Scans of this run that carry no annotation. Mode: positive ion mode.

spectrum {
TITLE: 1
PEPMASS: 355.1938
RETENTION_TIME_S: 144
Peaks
83.0205: 10%
86.0312: 38%
86.0679: 7%
101.0335: 29%
113.0466: 8%
114.0295: 37%
116.0453: 17%
131.0575: 100%
132.0594: 7%
149.0696: 25%
213.1056: 10%
226.1027: 12%
228.1194: 7%
243.1310: 8%
244.1133: 7%
249.1303: 10%
253.1228: 10%
261.1411: 7%
}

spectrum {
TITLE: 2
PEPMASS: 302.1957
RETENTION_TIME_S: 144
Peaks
70.0344: 12%
72.0501: 48%
84.0525: 10%
86.0680: 39%
110.0442: 21%
115.0614: 7%
116.0433: 9%
120.0556: 7%
129.0786: 22%
132.0787: 9%
136.0525: 9%
143.0956: 100%
157.1132: 8%
169.0546: 28%
171.0929: 9%
185.0812: 6%
195.0360: 7%
213.0470: 7%
}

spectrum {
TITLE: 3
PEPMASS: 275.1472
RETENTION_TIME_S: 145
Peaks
83.0561: 7%
84.0154: 51%
85.0001: 1%
85.0179: 2%
100.0849: 100%
101.0885: 5%
102.0280: 3%
114.0295: 2%
130.0258: 15%
142.0277: 4%
146.0950: 13%
156.0445: 1%
166.1019: 2%
184.1141: 9%
185.1173: 1%
212.1111: 20%
213.1130: 2%
258.1197: 6%
}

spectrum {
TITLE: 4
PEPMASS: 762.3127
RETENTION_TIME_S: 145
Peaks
241.0469: 3%
286.0599: 3%
414.1120: 4%
486.1730: 22%
487.1756: 5%
496.1561: 5%
497.1457: 3%
512.1740: 8%
514.1688: 100%
515.1714: 31%
516.1736: 5%
532.1797: 11%
533.1805: 3%
662.2609: 5%
744.3009: 7%
745.3026: 3%
760.3170: 4%
762.3128: 45%
}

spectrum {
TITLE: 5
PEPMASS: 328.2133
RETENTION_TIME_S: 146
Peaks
70.0351: 18%
72.0507: 27%
84.0511: 13%
86.0676: 73%
87.0717: 7%
110.0457: 8%
116.0453: 100%
120.0566: 8%
129.0768: 31%
130.0264: 8%
136.0526: 8%
156.0569: 8%
162.0349: 24%
163.0410: 20%
170.0437: 8%
185.1452: 53%
187.1264: 12%
215.1229: 8%
}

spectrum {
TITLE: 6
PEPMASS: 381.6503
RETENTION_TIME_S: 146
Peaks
70.0347: 53%
84.0518: 30%
86.0672: 62%
110.0454: 29%
112.0612: 28%
116.0450: 43%
120.0554: 100%
127.0628: 24%
129.0783: 60%
155.0602: 23%
162.0547: 32%
173.0713: 45%
185.1464: 24%
191.1012: 27%
200.1232: 23%
213.1056: 69%
226.1386: 39%
227.1420: 55%
}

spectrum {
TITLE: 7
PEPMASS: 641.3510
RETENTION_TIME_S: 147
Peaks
70.0341: 3%
116.0453: 8%
171.1296: 12%
199.1258: 10%
200.1277: 2%
203.0846: 2%
209.0764: 2%
213.0708: 2%
213.1065: 100%
214.1095: 12%
231.0812: 4%
282.1698: 8%
300.1795: 5%
312.1449: 2%
328.1391: 2%
411.2159: 4%
429.2261: 4%
641.3478: 2%
}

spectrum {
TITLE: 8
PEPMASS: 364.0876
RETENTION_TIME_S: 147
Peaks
84.0519: 5%
86.0671: 5%
110.0460: 6%
116.0467: 4%
120.0560: 5%
129.0776: 6%
136.0510: 5%
136.9994: 3%
144.1169: 3%
205.0227: 3%
212.1578: 9%
217.1017: 4%
255.1301: 3%
261.0193: 100%
262.0226: 10%
263.0205: 6%
269.1933: 3%
320.0954: 15%
}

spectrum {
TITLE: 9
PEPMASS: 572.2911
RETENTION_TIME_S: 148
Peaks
86.0684: 37%
116.0446: 40%
129.0791: 34%
164.0853: 26%
185.1457: 55%
201.1075: 38%
213.1068: 44%
213.1418: 30%
217.0633: 19%
227.0883: 22%
229.1017: 46%
231.0851: 20%
245.0646: 27%
323.1861: 100%
324.1902: 34%
328.1745: 21%
353.1982: 38%
358.1514: 25%
}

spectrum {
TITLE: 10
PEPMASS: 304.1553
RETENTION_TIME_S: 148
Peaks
72.0504: 11%
86.0678: 8%
110.0451: 2%
118.0400: 3%
129.0788: 2%
130.0413: 4%
131.0573: 7%
132.0575: 4%
144.0580: 9%
146.0377: 37%
146.0952: 9%
147.0402: 3%
159.0696: 8%
170.0414: 3%
170.0752: 3%
188.0519: 100%
189.0547: 11%
205.0789: 13%
}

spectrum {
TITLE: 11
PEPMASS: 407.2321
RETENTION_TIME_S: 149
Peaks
86.0673: 14%
120.0549: 27%
129.0781: 10%
164.0857: 27%
166.0663: 6%
173.0738: 7%
188.0508: 9%
196.1141: 11%
210.0951: 14%
212.1104: 17%
230.1230: 45%
233.1500: 11%
277.1794: 7%
323.1859: 100%
324.1889: 20%
353.1978: 20%
371.2076: 32%
389.2210: 8%
}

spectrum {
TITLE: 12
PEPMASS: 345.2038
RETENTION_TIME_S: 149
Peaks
70.0337: 29%
72.0503: 38%
86.0678: 96%
88.0118: 19%
110.0449: 27%
116.0444: 23%
127.0615: 20%
129.0775: 33%
136.0517: 18%
141.0786: 49%
142.0627: 27%
166.0644: 21%
169.0789: 24%
183.0923: 38%
187.0888: 98%
201.1052: 100%
212.0750: 36%
231.1160: 32%
}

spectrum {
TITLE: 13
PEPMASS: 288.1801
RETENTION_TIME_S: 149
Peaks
70.0344: 34%
72.0499: 86%
84.0516: 26%
86.0675: 76%
110.0444: 19%
116.0454: 17%
120.0565: 19%
129.0784: 62%
130.0706: 12%
132.0786: 100%
133.0801: 11%
143.0949: 74%
158.0723: 19%
170.0395: 12%
170.0744: 15%
174.0689: 12%
175.0991: 13%
189.1051: 35%
}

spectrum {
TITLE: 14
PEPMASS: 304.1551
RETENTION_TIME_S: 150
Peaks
72.0505: 15%
86.0675: 16%
116.0450: 3%
118.0401: 4%
130.0398: 4%
132.0558: 7%
132.0773: 5%
143.0975: 4%
144.0579: 8%
146.0378: 40%
146.0953: 15%
147.0398: 4%
159.0702: 16%
170.0401: 8%
173.1086: 5%
188.0518: 100%
189.0547: 7%
205.0792: 9%
}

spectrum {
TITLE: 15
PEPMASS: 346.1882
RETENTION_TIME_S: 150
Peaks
72.0505: 42%
84.0515: 29%
86.0675: 100%
120.0565: 38%
129.0777: 47%
132.0790: 64%
141.0796: 42%
142.0642: 30%
152.0358: 22%
167.0688: 23%
169.0780: 40%
187.0883: 92%
200.1102: 62%
201.1048: 75%
203.1013: 26%
212.0765: 35%
231.1199: 32%
247.1146: 36%
}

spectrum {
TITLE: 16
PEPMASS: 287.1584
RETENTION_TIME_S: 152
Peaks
70.0343: 76%
85.0365: 31%
86.0679: 24%
110.0447: 25%
112.0611: 43%
114.0775: 16%
115.0605: 22%
116.0452: 77%
120.0558: 57%
129.0786: 18%
130.0719: 23%
158.0706: 64%
174.0660: 31%
175.0993: 78%
184.1145: 36%
227.1215: 23%
228.1072: 52%
287.1589: 100%
}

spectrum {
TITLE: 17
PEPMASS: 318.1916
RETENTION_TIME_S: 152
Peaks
70.0345: 13%
72.0502: 58%
84.0162: 11%
84.0518: 15%
86.0678: 100%
110.0437: 14%
116.0451: 14%
120.0559: 34%
129.0793: 11%
132.0781: 64%
136.0512: 15%
159.0901: 31%
173.1080: 41%
175.0980: 12%
185.1450: 22%
201.1058: 11%
219.1175: 62%
274.1732: 13%
}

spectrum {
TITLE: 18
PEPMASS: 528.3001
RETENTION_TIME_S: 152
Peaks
70.0348: 18%
72.0503: 6%
86.0677: 16%
116.0447: 9%
129.0801: 10%
155.0598: 26%
173.0737: 6%
187.0889: 7%
199.1608: 10%
205.0641: 9%
211.1265: 6%
213.0707: 7%
213.1063: 16%
217.0659: 12%
227.1614: 7%
302.1232: 100%
303.1261: 12%
415.2157: 6%
}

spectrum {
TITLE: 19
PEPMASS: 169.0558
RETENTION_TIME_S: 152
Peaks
84.9309: 5%
97.0027: 1%
103.0312: 1%
115.0292: 27%
116.0302: 2%
140.0247: 2%
141.0338: 2%
142.0421: 10%
169.0553: 100%
}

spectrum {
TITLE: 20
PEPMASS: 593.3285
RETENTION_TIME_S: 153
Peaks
70.0345: 18%
86.0673: 39%
116.0459: 29%
120.0539: 18%
129.0778: 100%
136.0515: 17%
185.0764: 18%
200.1222: 26%
213.1066: 29%
310.1633: 21%
394.1278: 32%
407.2170: 19%
412.2455: 18%
488.1843: 23%
547.2562: 58%
548.2583: 18%
591.3178: 17%
593.3262: 26%
}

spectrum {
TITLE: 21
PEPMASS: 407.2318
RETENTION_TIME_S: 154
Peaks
86.0680: 21%
120.0564: 15%
128.0828: 10%
129.0780: 9%
164.0861: 53%
194.0998: 10%
196.1141: 20%
210.0950: 18%
212.1111: 34%
230.1228: 85%
231.1258: 15%
245.1716: 9%
258.1187: 12%
277.1801: 14%
323.1866: 100%
324.1879: 19%
353.1967: 16%
371.2092: 27%
}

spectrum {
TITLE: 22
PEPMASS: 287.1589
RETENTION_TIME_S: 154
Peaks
86.0678: 17%
115.0614: 8%
146.0948: 16%
153.1173: 10%
156.0584: 12%
168.0602: 21%
170.0760: 100%
171.0794: 9%
174.0677: 19%
180.0621: 24%
181.1143: 12%
182.0776: 9%
208.0585: 8%
210.0746: 12%
216.0854: 28%
226.0721: 11%
227.1230: 7%
272.0797: 8%
}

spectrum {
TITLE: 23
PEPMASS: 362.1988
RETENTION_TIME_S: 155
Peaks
70.0346: 9%
72.0501: 11%
86.0676: 10%
102.0282: 6%
116.0453: 34%
120.0559: 100%
121.0598: 6%
132.0788: 5%
140.0835: 8%
158.0962: 17%
170.0394: 24%
185.0740: 10%
197.1090: 10%
201.1059: 8%
219.1319: 18%
243.1199: 5%
279.1569: 4%
296.1853: 11%
}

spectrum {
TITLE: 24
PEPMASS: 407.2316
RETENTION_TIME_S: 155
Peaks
84.0155: 11%
86.0680: 24%
116.0452: 12%
120.0558: 74%
129.0774: 20%
136.0523: 11%
164.0862: 54%
196.1145: 24%
210.0944: 21%
212.1123: 32%
213.1147: 12%
230.1217: 55%
231.1263: 12%
277.1782: 16%
323.1860: 100%
324.1887: 17%
353.1978: 16%
371.2077: 16%
}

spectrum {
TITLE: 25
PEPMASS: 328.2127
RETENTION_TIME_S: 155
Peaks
70.0343: 26%
72.0500: 24%
84.0510: 13%
86.0675: 100%
110.0458: 9%
120.0559: 17%
129.0789: 18%
144.1184: 9%
158.0726: 11%
169.0629: 7%
169.1131: 17%
170.0394: 65%
185.1448: 49%
215.1224: 22%
217.1381: 27%
232.1234: 7%
243.0746: 7%
326.0562: 35%
}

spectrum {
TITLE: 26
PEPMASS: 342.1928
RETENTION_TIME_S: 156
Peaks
70.0343: 28%
86.0674: 100%
110.0450: 37%
116.0455: 77%
117.0485: 12%
120.0560: 30%
127.0088: 15%
129.0779: 49%
132.0789: 15%
139.0644: 15%
140.0880: 13%
143.0960: 12%
158.0976: 35%
185.0748: 29%
199.1620: 51%
229.1380: 11%
296.1822: 15%
325.1696: 12%
}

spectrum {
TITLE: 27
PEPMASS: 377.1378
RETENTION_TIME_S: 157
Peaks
86.0677: 2%
99.0167: 1%
120.0560: 3%
129.0779: 1%
141.0813: 1%
172.0671: 16%
173.0693: 2%
175.0668: 1%
190.0793: 1%
198.0483: 8%
200.0639: 7%
216.0607: 9%
217.0645: 2%
243.0728: 100%
244.0750: 13%
245.0775: 2%
359.1262: 5%
377.1371: 32%
}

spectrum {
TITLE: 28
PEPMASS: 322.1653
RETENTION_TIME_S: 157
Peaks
72.0500: 5%
110.0458: 4%
116.0466: 4%
120.0559: 24%
123.0557: 12%
129.0780: 14%
136.0386: 100%
137.0416: 7%
148.0399: 4%
162.0206: 7%
166.0656: 7%
174.0672: 5%
177.0813: 4%
258.1211: 11%
276.1333: 34%
277.1360: 5%
302.1504: 6%
320.1612: 21%
}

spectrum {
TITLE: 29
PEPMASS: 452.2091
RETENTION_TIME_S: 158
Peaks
120.0548: 2%
123.0556: 4%
136.0387: 37%
137.0408: 3%
162.0201: 1%
258.1207: 8%
259.1241: 1%
276.1328: 75%
277.1350: 14%
300.1345: 9%
301.1349: 2%
302.1488: 2%
318.1455: 47%
319.1479: 8%
320.1611: 100%
321.1636: 19%
322.1679: 2%
452.2084: 12%
}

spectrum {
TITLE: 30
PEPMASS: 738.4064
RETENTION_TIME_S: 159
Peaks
116.0461: 9%
169.1147: 25%
197.1120: 36%
213.1064: 100%
214.1084: 9%
296.1850: 30%
297.1863: 8%
379.2277: 17%
397.2361: 17%
480.2771: 7%
498.2887: 9%
508.2714: 25%
509.2707: 7%
526.2846: 57%
527.2892: 23%
623.3420: 7%
736.3692: 7%
738.4047: 30%
}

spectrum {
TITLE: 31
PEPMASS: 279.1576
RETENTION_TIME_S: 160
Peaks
69.0389: 8%
86.0677: 100%
87.0712: 5%
103.0276: 4%
107.0243: 1%
120.0560: 47%
121.0593: 4%
131.0254: 3%
149.0384: 1%
161.0017: 1%
166.0655: 13%
192.0240: 2%
235.0447: 5%
}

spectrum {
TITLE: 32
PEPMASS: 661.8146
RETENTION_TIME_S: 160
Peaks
120.0560: 26%
129.0785: 33%
130.0271: 28%
166.0649: 50%
198.0700: 40%
199.0540: 37%
213.1064: 24%
216.0814: 100%
258.0938: 36%
276.1220: 24%
277.1036: 23%
309.1104: 43%
313.1777: 65%
327.1194: 54%
345.1314: 85%
412.2501: 39%
474.1784: 68%
622.0347: 39%
}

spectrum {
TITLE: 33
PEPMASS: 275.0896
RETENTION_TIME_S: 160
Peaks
69.0390: 5%
84.0521: 5%
86.0684: 66%
93.0419: 4%
103.0260: 9%
110.0445: 4%
120.0550: 45%
129.0760: 5%
130.0414: 6%
142.0423: 12%
144.0597: 5%
149.0379: 5%
166.0664: 4%
168.0590: 4%
170.0387: 100%
171.0426: 15%
198.0626: 4%
202.0679: 11%
}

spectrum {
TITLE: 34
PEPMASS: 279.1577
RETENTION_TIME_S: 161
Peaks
69.0391: 6%
70.0340: 3%
84.0157: 10%
86.0676: 52%
103.0279: 5%
110.0452: 11%
120.0557: 100%
121.0600: 10%
127.0079: 5%
129.0797: 3%
130.0394: 3%
131.0265: 4%
132.0579: 4%
148.9997: 5%
156.0567: 6%
166.0654: 17%
170.0407: 5%
247.0376: 3%
}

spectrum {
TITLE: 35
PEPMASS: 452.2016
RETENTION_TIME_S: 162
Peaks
84.0155: 8%
86.0678: 11%
99.0281: 44%
116.0461: 8%
120.0561: 15%
127.0260: 12%
129.0779: 8%
130.0265: 20%
136.0390: 13%
145.0381: 100%
146.0401: 10%
153.0433: 22%
181.0408: 17%
199.0528: 37%
256.0775: 11%
274.0915: 8%
276.1317: 13%
320.1609: 26%
}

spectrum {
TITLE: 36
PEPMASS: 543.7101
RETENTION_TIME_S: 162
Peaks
86.0685: 24%
101.0438: 43%
116.0449: 27%
134.0359: 32%
136.0522: 41%
162.0337: 58%
186.0680: 20%
201.1055: 22%
205.0783: 21%
213.1060: 52%
239.0972: 50%
259.0577: 34%
276.0876: 34%
311.1633: 31%
333.1463: 100%
400.1554: 66%
410.2336: 26%
529.1951: 23%
}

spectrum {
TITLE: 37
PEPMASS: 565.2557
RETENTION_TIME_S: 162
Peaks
86.0683: 70%
116.0464: 48%
120.0557: 50%
129.0779: 55%
136.0531: 24%
185.0769: 29%
186.1021: 33%
200.1210: 100%
201.1058: 33%
211.1013: 69%
213.1058: 48%
216.0159: 49%
228.1185: 60%
229.1404: 24%
233.0435: 25%
324.1591: 31%
341.1826: 76%
426.2764: 29%
}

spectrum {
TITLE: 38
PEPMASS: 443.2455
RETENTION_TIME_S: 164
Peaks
86.0676: 34%
116.0451: 31%
120.0567: 12%
164.0866: 48%
187.0891: 29%
194.0993: 17%
196.1157: 26%
201.1062: 35%
212.1120: 31%
214.1017: 21%
229.1019: 17%
230.1229: 90%
231.1267: 19%
244.0845: 15%
357.1718: 100%
358.1768: 20%
387.1837: 24%
405.1956: 31%
}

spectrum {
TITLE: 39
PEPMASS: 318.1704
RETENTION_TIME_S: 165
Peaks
86.0678: 29%
113.0815: 1%
118.0403: 2%
130.0416: 2%
132.0566: 3%
141.0791: 2%
142.0428: 1%
144.0581: 8%
146.0379: 31%
147.0406: 3%
157.1123: 2%
159.0701: 9%
170.0419: 3%
188.0518: 100%
189.0549: 9%
200.1110: 2%
205.0800: 11%
206.0830: 2%
}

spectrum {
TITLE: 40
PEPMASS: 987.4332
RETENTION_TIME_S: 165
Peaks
162.0012: 10%
169.1034: 6%
187.1130: 2%
245.1059: 5%
262.1334: 5%
348.1388: 13%
349.1430: 3%
365.1658: 39%
366.1693: 5%
367.1654: 2%
419.1785: 6%
476.2047: 2%
480.2304: 4%
481.2350: 2%
494.2129: 100%
495.2173: 27%
496.2161: 7%
516.1943: 2%
}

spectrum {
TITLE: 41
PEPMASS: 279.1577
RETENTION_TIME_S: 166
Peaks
81.0406: 1%
84.0524: 1%
86.0677: 89%
87.0706: 5%
91.0248: 1%
93.0429: 1%
103.0279: 4%
104.0285: 1%
107.0246: 1%
110.0459: 2%
120.0557: 100%
121.0585: 8%
129.0779: 3%
131.0258: 3%
149.0379: 3%
166.0653: 17%
167.0712: 1%
}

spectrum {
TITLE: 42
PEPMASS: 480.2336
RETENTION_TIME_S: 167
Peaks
81.0406: 8%
95.0580: 15%
115.9912: 21%
137.1092: 7%
143.9888: 23%
155.1217: 11%
162.0011: 100%
163.0035: 8%
163.9973: 5%
173.1335: 6%
179.0291: 5%
213.1128: 6%
231.1254: 29%
232.1293: 4%
334.1582: 10%
351.1847: 8%
405.1981: 16%
406.2026: 4%
}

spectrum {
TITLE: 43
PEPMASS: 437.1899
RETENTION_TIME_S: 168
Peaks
85.0362: 14%
107.0589: 10%
109.0742: 15%
122.0017: 13%
129.0774: 8%
130.0256: 13%
133.0773: 50%
134.0806: 9%
142.0097: 9%
151.0896: 67%
169.1020: 100%
170.1044: 11%
188.0194: 17%
227.0949: 10%
245.1049: 14%
291.1129: 21%
308.1429: 14%
437.1899: 12%
}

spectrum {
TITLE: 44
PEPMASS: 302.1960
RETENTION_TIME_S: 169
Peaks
84.0172: 4%
84.0510: 6%
86.0677: 100%
87.0689: 5%
88.0832: 17%
116.0434: 4%
120.0561: 8%
129.0767: 5%
130.0404: 6%
132.0785: 6%
143.0949: 73%
144.0995: 7%
168.0399: 11%
170.0390: 6%
170.0972: 5%
171.0900: 5%
184.9940: 4%
211.0114: 4%
}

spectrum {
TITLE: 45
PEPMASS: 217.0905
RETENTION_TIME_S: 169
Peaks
77.0089: 2%
83.0200: 31%
99.0173: 6%
101.0330: 13%
111.0183: 64%
112.0211: 3%
113.0336: 15%
114.0374: 2%
118.0400: 3%
127.0512: 21%
129.0304: 2%
137.0362: 6%
145.0635: 2%
155.0488: 100%
156.0540: 5%
173.0605: 32%
174.0647: 2%
217.0903: 9%
}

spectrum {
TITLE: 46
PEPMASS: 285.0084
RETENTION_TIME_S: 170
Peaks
65.0098: 2%
80.0199: 1%
86.0669: 2%
92.0215: 73%
93.0231: 3%
97.0380: 1%
108.0182: 100%
109.0216: 5%
110.0363: 6%
129.0786: 1%
129.9921: 9%
131.9908: 4%
133.0778: 1%
144.0583: 2%
155.9896: 83%
156.9921: 4%
157.9870: 1%
219.0304: 1%
}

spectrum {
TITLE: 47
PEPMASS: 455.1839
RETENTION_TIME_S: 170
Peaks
86.0664: 9%
110.0464: 7%
116.0455: 10%
120.0568: 6%
129.0773: 7%
136.0442: 4%
166.0651: 4%
170.0416: 6%
171.0935: 10%
185.0778: 4%
200.1176: 4%
213.1047: 4%
215.1225: 6%
228.1171: 6%
239.0745: 100%
240.0791: 13%
243.1158: 5%
302.0780: 5%
}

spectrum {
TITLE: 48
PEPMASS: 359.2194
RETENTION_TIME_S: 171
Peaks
72.0500: 8%
86.0685: 29%
120.0568: 10%
127.0617: 22%
129.0813: 8%
130.0426: 10%
141.0789: 34%
143.0948: 7%
146.0952: 18%
156.0820: 8%
166.0635: 7%
169.0781: 18%
170.0396: 100%
171.0443: 9%
185.0793: 10%
186.1049: 43%
201.1049: 16%
214.1057: 7%
}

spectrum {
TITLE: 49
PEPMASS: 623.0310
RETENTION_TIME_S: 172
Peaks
289.9314: 6%
331.9451: 10%
351.9485: 5%
393.9638: 19%
395.9615: 4%
413.9690: 10%
415.9653: 11%
455.9835: 13%
457.9775: 5%
475.9878: 18%
477.9854: 33%
540.0038: 82%
541.0076: 9%
558.0152: 26%
623.0308: 100%
}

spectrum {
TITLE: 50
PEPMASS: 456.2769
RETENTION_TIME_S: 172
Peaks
70.0342: 2%
86.0673: 17%
110.0455: 2%
116.0452: 10%
120.0567: 3%
129.0785: 2%
141.0793: 10%
155.0961: 14%
156.0549: 2%
170.0391: 2%
183.0937: 15%
200.1214: 100%
201.1242: 13%
213.1062: 2%
228.1183: 32%
229.1346: 6%
239.0742: 2%
341.2096: 4%
}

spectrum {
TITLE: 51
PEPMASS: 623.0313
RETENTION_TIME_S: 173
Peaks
324.1776: 8%
331.9433: 8%
351.9494: 6%
393.9621: 16%
413.9713: 11%
415.9661: 10%
455.9821: 14%
457.9789: 5%
475.9901: 17%
477.9839: 32%
540.0040: 81%
541.0083: 9%
558.0155: 25%
623.0315: 100%
}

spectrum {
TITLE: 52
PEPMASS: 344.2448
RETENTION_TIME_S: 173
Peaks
70.0337: 7%
72.0499: 21%
84.0150: 13%
84.0518: 12%
86.0673: 100%
110.0449: 9%
129.0772: 10%
130.0421: 6%
132.0797: 10%
170.0398: 20%
183.0923: 27%
183.1286: 7%
185.0813: 7%
185.1465: 49%
199.1628: 12%
231.1580: 8%
288.1123: 12%
299.0932: 6%
}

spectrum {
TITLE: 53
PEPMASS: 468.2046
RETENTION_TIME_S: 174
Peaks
123.0559: 8%
152.0349: 24%
153.0363: 2%
178.0167: 4%
215.1226: 2%
256.1055: 10%
257.1047: 2%
274.1172: 21%
275.1206: 4%
292.1283: 31%
293.1309: 5%
300.1346: 12%
301.1369: 2%
318.1452: 29%
319.1489: 6%
336.1566: 100%
337.1597: 20%
338.1619: 2%
}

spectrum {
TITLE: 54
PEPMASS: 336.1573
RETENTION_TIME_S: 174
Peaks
86.0677: 3%
95.0584: 3%
120.0559: 7%
123.0558: 5%
136.0385: 100%
137.0403: 6%
143.0950: 4%
148.0395: 60%
152.0347: 13%
204.1069: 50%
205.1115: 5%
256.1058: 7%
274.1160: 7%
292.1273: 6%
300.1362: 3%
318.1447: 3%
334.1831: 3%
336.1551: 5%
}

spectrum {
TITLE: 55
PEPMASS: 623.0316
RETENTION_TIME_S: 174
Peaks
331.9432: 8%
338.1971: 5%
351.9507: 7%
353.9474: 4%
393.9632: 15%
413.9707: 10%
415.9677: 10%
455.9831: 13%
457.9760: 5%
475.9897: 16%
477.9850: 26%
540.0043: 84%
541.0068: 9%
558.0139: 24%
623.0316: 100%
}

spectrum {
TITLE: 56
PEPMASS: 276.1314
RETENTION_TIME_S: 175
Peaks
72.0493: 11%
86.0686: 8%
91.0270: 7%
100.0861: 13%
105.0437: 8%
117.0455: 6%
120.0560: 100%
145.0780: 6%
160.0539: 6%
165.0545: 6%
170.0785: 6%
180.0840: 6%
183.1303: 7%
229.0864: 8%
230.1036: 6%
233.1176: 6%
257.1135: 10%
274.1662: 8%
}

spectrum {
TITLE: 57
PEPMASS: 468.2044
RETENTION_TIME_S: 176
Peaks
86.0674: 7%
116.0466: 3%
120.0552: 3%
123.0562: 10%
152.0348: 33%
178.0166: 6%
215.1244: 9%
243.1197: 4%
256.1055: 14%
274.1165: 24%
275.1198: 5%
292.1280: 34%
293.1306: 8%
300.1328: 15%
318.1451: 30%
319.1487: 7%
336.1566: 100%
337.1600: 21%
}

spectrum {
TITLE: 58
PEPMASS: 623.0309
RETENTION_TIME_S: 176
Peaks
289.9322: 6%
331.9451: 8%
351.9522: 5%
393.9627: 17%
413.9695: 13%
415.9662: 13%
455.9836: 16%
457.9785: 5%
475.9907: 15%
477.9844: 32%
540.0038: 77%
541.0079: 8%
558.0131: 28%
623.0306: 100%
}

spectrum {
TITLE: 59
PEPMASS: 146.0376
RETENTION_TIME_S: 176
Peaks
89.0113: 6%
90.0174: 7%
91.0264: 100%
92.0281: 4%
103.9803: 4%
117.0320: 41%
118.0400: 51%
119.0393: 7%
121.9945: 5%
123.9898: 10%
128.0248: 33%
129.0221: 11%
130.0189: 5%
146.0373: 10%
}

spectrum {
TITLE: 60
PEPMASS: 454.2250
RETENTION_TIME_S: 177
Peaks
86.0678: 11%
116.0437: 11%
120.0557: 8%
152.0352: 34%
170.0385: 7%
200.1218: 15%
201.1040: 11%
213.1072: 13%
215.0659: 7%
228.1190: 8%
229.1035: 5%
260.1370: 17%
278.1486: 90%
279.1519: 18%
304.1646: 15%
322.1769: 100%
323.1801: 19%
336.1569: 6%
}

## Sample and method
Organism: Suillus umbonatus
Acquired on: impact HD
Run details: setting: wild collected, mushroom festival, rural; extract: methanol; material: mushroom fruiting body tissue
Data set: Mount Pisgah Mushrooms 2019 Samples
Tags: Mushrooms, Mount Pisgah
